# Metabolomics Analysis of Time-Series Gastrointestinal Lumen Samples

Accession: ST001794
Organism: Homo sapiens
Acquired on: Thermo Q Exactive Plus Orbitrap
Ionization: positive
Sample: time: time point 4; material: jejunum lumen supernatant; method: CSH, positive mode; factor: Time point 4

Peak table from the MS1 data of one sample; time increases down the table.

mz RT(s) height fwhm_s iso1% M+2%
209.1548 43 1.5e5 2 - -
167.0134 43 1.3e5 20 - -
247.0875 43 1.2e5 2 - -
213.2287 43 1.1e5 4 - -
214.9576 43 1.1e5 4 - -
534.3210 43 4.9e5 3 27 -
516.3103 43 3.2e5 5 - -
302.2339 43 1.7e5 6 - -
216.1963 44 5.7e5 2 - -
414.3705 44 4.2e5 1 - -
385.3188 44 4.0e5 2 - -
323.2706 44 3.1e5 1 - -
399.3347 44 2.0e5 2 - -
217.1628 44 1.6e5 3 - -
290.2699 44 1.3e5 2 - -
269.1659 44 6.9e5 1 - -
146.9809 44 1.8e5 31 - -
429.3740 44 1.2e5 3 - -
165.0917 44 1.2e5 2 - -
337.1058 45 3.3e5 1 - -
253.1810 45 1.7e5 2 - -
360.1818 45 6.3e5 2 - -
149.0603 45 5.0e5 2 - -
227.2013 45 2.8e5 2 - -
219.1750 45 1.9e5 3 - -
337.2364 46 5.9e5 2 - -
237.1859 46 5.7e5 2 - -
316.2858 46 5.6e5 1 - -
568.3265 46 4.6e5 2 29 -
438.3231 46 4.4e5 1 - -
297.2436 46 4.0e5 2 - -
214.0303 46 3.8e5 7 - -
375.2076 46 2.6e5 1 - -
330.2652 46 2.5e5 6 - -
436.3424 46 2.4e5 5 - -
536.3371 46 2.4e5 1 - -
295.2281 46 1.8e5 2 - -
354.2647 46 1.7e5 2 - -
400.3074 46 1.7e5 1 - -
282.2440 46 1.6e5 3 - -
393.2846 46 1.4e5 1 - -
219.1961 46 1.4e5 4 - -
430.3181 46 1.2e5 1 - -
342.2650 46 1.2e5 2 - -
280.2645 46 3.5e5 2 - -
129.5790 46 3.3e5 1 - -
414.3246 46 3.1e5 1 - -
476.2789 46 2.9e5 1 - -
350.2555 46 2.9e5 3 11 28
125.9867 46 2.6e5 14 - -
302.1414 46 2.3e5 2 - -
343.3331 46 2.2e5 2 - -
420.3334 46 2.0e5 1 - -
294.2431 46 1.4e5 3 - -
123.0808 46 1.2e5 3 - -
122.0969 46 1.1e5 23 - -
296.2597 46 1.6e5 20 - -
226.9521 47 1.8e5 18 - -
290.1973 47 1.4e5 5 - -
282.9062 47 1.1e5 19 - -
318.2289 48 1.6e5 5 15 -
278.8943 48 1.6e5 14 - -
350.8940 48 1.1e5 12 - -
288.9232 49 4.2e5 16 - -
220.9352 49 3.1e5 22 - -
187.0624 49 2.4e5 26 - -
214.1096 49 2.0e5 8 - -
356.9107 49 1.7e5 14 - -
196.1789 49 1.5e5 20 - -
273.1709 50 2.0e5 5 - -
135.1021 50 5.9e5 10 - -
214.1504 51 3.8e5 7 - -
394.2968 51 3.0e5 3 24 -
214.1130 51 1.2e5 8 - -
214.0330 51 4.4e5 12 12 -
412.3074 51 3.9e5 4 24 -
332.2807 52 1.5e5 3 - -
694.4030 52 1.1e5 4 - -
360.3125 52 1.5e5 4 20 -
272.2595 53 1.5e5 3 - -
435.3337 53 1.4e5 4 - -
438.3233 53 1.1e5 3 - -
492.3109 53 3.5e5 7 29 -
416.3175 53 3.4e5 3 30 -
434.3282 53 2.3e5 4 - -
564.3083 53 1.2e5 6 47 -
327.0795 54 1.2e5 4 - -
135.1021 55 4.9e5 3 - -
298.2753 55 4.3e5 6 23 -
540.3083 55 6.1e5 4 26 -
139.1235 55 4.8e5 50 - -
214.1439 55 1.9e5 4 - -
256.0834 55 1.4e5 3 - -
129.5790 55 1.1e5 5 - -
325.2388 55 1.0e5 5 - -
414.3231 56 2.4e5 5 26 -
220.0519 56 1.0e5 11 - -
476.2791 57 3.1e5 4 - -
396.3124 57 2.7e5 4 24 -
258.0986 57 1.5e5 37 - -
